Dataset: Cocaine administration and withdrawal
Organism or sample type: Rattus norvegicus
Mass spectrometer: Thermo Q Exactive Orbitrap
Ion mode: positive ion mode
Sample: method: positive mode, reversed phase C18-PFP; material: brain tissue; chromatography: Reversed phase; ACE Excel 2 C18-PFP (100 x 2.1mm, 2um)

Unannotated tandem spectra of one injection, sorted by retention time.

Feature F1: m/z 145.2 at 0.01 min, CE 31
85.2; 100 | 86.1; 6 | 99.2; 6 | 103.2; 5 | 127.1; 54

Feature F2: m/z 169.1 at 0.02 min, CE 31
107.3; 7 | 109.2; 9 | 123.2; 16 | 140.1; 5 | 141.2; 61 | 150.4; 17 | 151.1; 100 | 152.1; 5

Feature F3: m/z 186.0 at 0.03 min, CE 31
110.1; 37 | 120.0; 16 | 123.1; 12 | 139.1; 14 | 142.9; 20 | 157.1; 14 | 167.1; 51 | 168.3; 31 | 169.1; 41 | 170.1; 100

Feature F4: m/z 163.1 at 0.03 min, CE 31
89.1; 29 | 107.2; 100 | 117.1; 20 | 119.1; 6 | 131.1; 7 | 132.0; 18 | 134.0; 11 | 144.1; 8 | 145.1; 23 | 146.1; 14

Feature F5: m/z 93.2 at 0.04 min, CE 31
57.1; 15 | 75.1; 100

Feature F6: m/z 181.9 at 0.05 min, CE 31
133.2; 47 | 134.1; 100 | 135.2; 42 | 136.2; 6 | 138.2; 12 | 153.1; 5 | 154.0; 14 | 162.1; 5 | 163.1; 10 | 164.0; 29

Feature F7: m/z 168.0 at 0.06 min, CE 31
107.3; 10 | 121.1; 43 | 122.1; 23 | 123.1; 12 | 125.2; 9 | 139.1; 32 | 140.2; 32 | 149.1; 58 | 150.0; 100 | 151.2; 35

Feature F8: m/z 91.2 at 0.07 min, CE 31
73.2; 100

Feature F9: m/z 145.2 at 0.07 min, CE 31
85.1; 100 | 86.1; 7 | 99.2; 6 | 103.2; 5 | 127.1; 57

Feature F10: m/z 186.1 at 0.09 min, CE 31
95.2; 10 | 104.2; 12 | 110.1; 35 | 120.1; 15 | 143.1; 14 | 157.1; 12 | 167.1; 37 | 168.3; 28 | 169.1; 34 | 170.0; 100

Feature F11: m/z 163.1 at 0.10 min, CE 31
89.1; 30 | 107.1; 100 | 117.1; 19 | 131.1; 9 | 132.0; 19 | 134.0; 12 | 135.0; 7 | 144.1; 13 | 145.1; 24 | 146.0; 19

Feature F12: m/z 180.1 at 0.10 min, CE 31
132.2; 8 | 133.1; 64 | 134.1; 75 | 135.1; 17 | 138.2; 22 | 151.0; 16 | 152.1; 36 | 161.3; 21 | 162.1; 50 | 163.1; 100

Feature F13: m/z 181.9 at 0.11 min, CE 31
133.2; 48 | 134.1; 100 | 135.1; 38 | 136.1; 6 | 138.2; 12 | 153.1; 5 | 154.1; 12 | 163.3; 15 | 164.1; 26

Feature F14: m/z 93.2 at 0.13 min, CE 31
57.2; 9 | 75.2; 100

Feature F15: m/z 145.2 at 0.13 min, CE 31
85.1; 100 | 86.2; 6 | 99.1; 6 | 103.1; 4 | 127.1; 57

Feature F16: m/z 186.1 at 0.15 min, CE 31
104.2; 11 | 110.1; 40 | 120.0; 12 | 139.1; 12 | 143.1; 17 | 157.2; 18 | 167.1; 57 | 168.2; 32 | 169.1; 41 | 170.0; 100

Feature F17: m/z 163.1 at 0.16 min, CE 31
89.2; 25 | 101.1; 7 | 107.1; 100 | 117.1; 20 | 131.1; 7 | 132.1; 16 | 134.0; 10 | 144.1; 10 | 145.1; 23 | 146.0; 20

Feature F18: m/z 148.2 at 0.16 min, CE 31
88.1; 5 | 101.1; 10 | 102.1; 44 | 129.1; 46 | 130.1; 100 | 131.2; 6

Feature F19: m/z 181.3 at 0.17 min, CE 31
133.2; 54 | 134.1; 100 | 135.1; 39 | 138.1; 15 | 152.2; 5 | 153.1; 6 | 154.1; 11 | 162.0; 6 | 163.1; 17 | 164.1; 12

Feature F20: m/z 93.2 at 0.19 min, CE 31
57.1; 9 | 75.2; 100

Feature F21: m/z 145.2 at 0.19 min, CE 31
85.1; 100 | 86.2; 7 | 99.2; 5 | 103.2; 5 | 127.1; 55

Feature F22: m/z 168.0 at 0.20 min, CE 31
121.1; 33 | 122.1; 21 | 123.1; 10 | 125.1; 9 | 126.1; 10 | 139.1; 29 | 140.2; 29 | 149.1; 51 | 150.0; 100 | 151.1; 30

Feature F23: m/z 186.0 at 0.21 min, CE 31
104.1; 9 | 110.1; 28 | 120.1; 11 | 139.2; 8 | 143.0; 16 | 157.1; 13 | 167.1; 41 | 168.2; 20 | 169.1; 34 | 170.1; 100

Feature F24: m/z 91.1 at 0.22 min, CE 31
73.2; 100

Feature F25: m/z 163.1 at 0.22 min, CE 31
89.1; 32 | 107.1; 100 | 117.1; 23 | 131.0; 9 | 132.0; 22 | 134.0; 12 | 144.0; 11 | 145.1; 25 | 146.0; 20 | 147.1; 8

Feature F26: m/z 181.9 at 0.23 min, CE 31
133.1; 39 | 134.1; 100 | 135.1; 38 | 136.2; 5 | 138.2; 10 | 153.0; 5 | 154.1; 14 | 163.1; 11 | 164.0; 35

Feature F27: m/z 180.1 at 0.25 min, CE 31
132.2; 6 | 133.2; 67 | 134.2; 72 | 135.1; 21 | 138.2; 21 | 151.0; 14 | 152.1; 34 | 161.1; 12 | 162.0; 57 | 163.1; 100

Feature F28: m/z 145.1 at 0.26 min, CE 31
85.2; 100 | 86.1; 6 | 99.1; 5 | 103.1; 5 | 127.1; 57

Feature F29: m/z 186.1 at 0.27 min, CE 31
104.1; 10 | 110.1; 42 | 120.1; 15 | 139.2; 10 | 143.1; 17 | 157.1; 15 | 167.1; 46 | 168.2; 32 | 169.1; 44 | 170.0; 100

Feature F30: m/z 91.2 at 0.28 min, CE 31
73.1; 100

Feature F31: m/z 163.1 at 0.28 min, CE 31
89.1; 28 | 101.1; 10 | 107.1; 100 | 117.1; 17 | 131.1; 9 | 132.0; 16 | 134.0; 11 | 144.0; 10 | 145.0; 23 | 146.0; 19

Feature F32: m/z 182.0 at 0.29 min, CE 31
133.1; 49 | 134.1; 100 | 135.1; 41 | 136.1; 7 | 138.2; 11 | 153.1; 5 | 154.1; 14 | 163.3; 20 | 164.1; 31 | 165.1; 5

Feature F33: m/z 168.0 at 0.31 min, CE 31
107.2; 12 | 121.1; 53 | 122.2; 24 | 123.2; 26 | 125.1; 19 | 139.1; 37 | 140.1; 31 | 149.1; 63 | 150.0; 100 | 151.1; 42

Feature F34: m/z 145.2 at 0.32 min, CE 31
85.1; 100 | 86.2; 6 | 99.1; 6 | 127.1; 59

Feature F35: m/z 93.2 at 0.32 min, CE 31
57.1; 11 | 75.1; 100

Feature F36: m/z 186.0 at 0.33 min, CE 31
104.1; 11 | 110.1; 35 | 120.1; 13 | 139.1; 11 | 142.9; 19 | 157.1; 14 | 167.1; 47 | 168.3; 29 | 169.1; 36 | 170.0; 100

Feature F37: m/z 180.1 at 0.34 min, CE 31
132.2; 10 | 133.1; 73 | 134.2; 91 | 135.2; 23 | 138.1; 23 | 151.1; 17 | 152.1; 45 | 161.1; 13 | 162.1; 65 | 163.1; 100

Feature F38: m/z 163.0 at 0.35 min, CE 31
89.1; 29 | 107.2; 100 | 117.1; 20 | 131.0; 7 | 132.0; 19 | 134.1; 12 | 144.1; 12 | 145.1; 24 | 146.0; 18 | 147.0; 7

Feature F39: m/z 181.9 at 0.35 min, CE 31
133.2; 54 | 134.1; 100 | 135.1; 44 | 136.1; 7 | 138.2; 12 | 153.1; 6 | 154.1; 15 | 163.3; 18 | 164.0; 29

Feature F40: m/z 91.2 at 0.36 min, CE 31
73.1; 100

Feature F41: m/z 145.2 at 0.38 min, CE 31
85.1; 100 | 86.2; 7 | 99.1; 6 | 103.1; 5 | 127.1; 57

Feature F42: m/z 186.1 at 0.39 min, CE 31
104.1; 10 | 110.1; 36 | 120.1; 10 | 139.2; 11 | 143.1; 14 | 157.1; 13 | 167.1; 47 | 168.3; 24 | 169.1; 36 | 170.0; 100

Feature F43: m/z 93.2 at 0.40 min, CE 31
57.2; 13 | 75.2; 100

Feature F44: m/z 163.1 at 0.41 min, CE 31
89.1; 31 | 107.1; 100 | 117.1; 20 | 119.1; 8 | 131.0; 8 | 132.0; 22 | 133.9; 13 | 144.0; 11 | 145.1; 26 | 145.9; 24

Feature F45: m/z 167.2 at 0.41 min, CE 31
107.1; 16 | 120.1; 37 | 121.1; 100 | 123.1; 22 | 125.1; 14 | 138.1; 19 | 139.1; 45 | 148.2; 16 | 149.1; 88 | 150.1; 27

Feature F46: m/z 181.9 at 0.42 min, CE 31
133.2; 51 | 134.1; 100 | 135.1; 44 | 136.1; 7 | 138.2; 12 | 139.2; 4 | 152.9; 7 | 154.2; 15 | 163.3; 20 | 164.0; 29

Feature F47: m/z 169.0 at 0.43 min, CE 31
107.1; 6 | 109.2; 8 | 123.1; 15 | 140.2; 8 | 141.1; 55 | 150.3; 21 | 151.1; 100 | 152.2; 5

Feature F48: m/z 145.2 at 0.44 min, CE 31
85.1; 100 | 86.2; 7 | 99.1; 6 | 103.1; 5 | 127.1; 56

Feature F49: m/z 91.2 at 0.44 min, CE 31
73.2; 100

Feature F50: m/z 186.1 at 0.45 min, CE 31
104.1; 9 | 110.1; 33 | 120.0; 14 | 139.1; 10 | 143.0; 17 | 157.2; 12 | 167.1; 38 | 168.2; 26 | 169.1; 29 | 170.0; 100

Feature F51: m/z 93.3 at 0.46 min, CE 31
57.1; 13 | 75.2; 100 | 85.3; 7

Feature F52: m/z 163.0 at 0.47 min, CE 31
89.1; 30 | 101.0; 8 | 107.1; 100 | 117.1; 19 | 131.1; 9 | 132.1; 13 | 134.0; 10 | 144.1; 13 | 145.1; 26 | 146.0; 19

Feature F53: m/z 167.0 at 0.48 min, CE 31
107.1; 13 | 120.1; 79 | 121.2; 100 | 123.1; 18 | 125.1; 13 | 138.0; 33 | 139.1; 47 | 148.3; 31 | 149.1; 92 | 150.1; 12

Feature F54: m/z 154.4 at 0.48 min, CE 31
108.1; 6 | 109.2; 6 | 110.2; 5 | 126.2; 8 | 127.2; 5 | 136.0; 100 | 137.1; 14

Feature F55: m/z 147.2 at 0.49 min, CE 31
72.2; 48 | 75.2; 25 | 112.1; 12 | 129.2; 100 | 130.2; 12

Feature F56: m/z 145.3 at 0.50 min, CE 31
72.1; 52 | 75.1; 24 | 85.1; 41 | 112.1; 13 | 127.1; 27 | 129.1; 100 | 136.7; 8

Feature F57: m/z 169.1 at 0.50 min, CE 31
107.2; 6 | 109.1; 8 | 123.2; 14 | 140.3; 7 | 141.1; 54 | 150.2; 12 | 151.1; 100 | 152.1; 5

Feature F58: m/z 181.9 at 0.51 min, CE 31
133.2; 48 | 134.2; 100 | 135.1; 42 | 136.1; 6 | 138.2; 14 | 154.0; 14 | 162.1; 5 | 163.1; 11 | 164.0; 29 | 165.1; 4

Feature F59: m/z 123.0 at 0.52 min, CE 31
57.1; 17 | 67.3; 6 | 79.1; 31 | 81.1; 100 | 94.1; 7 | 95.1; 47 | 96.1; 7 | 104.0; 7 | 105.1; 8 | 123.1; 8

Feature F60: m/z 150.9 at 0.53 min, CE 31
107.2; 10 | 109.1; 5 | 123.2; 6 | 132.9; 100
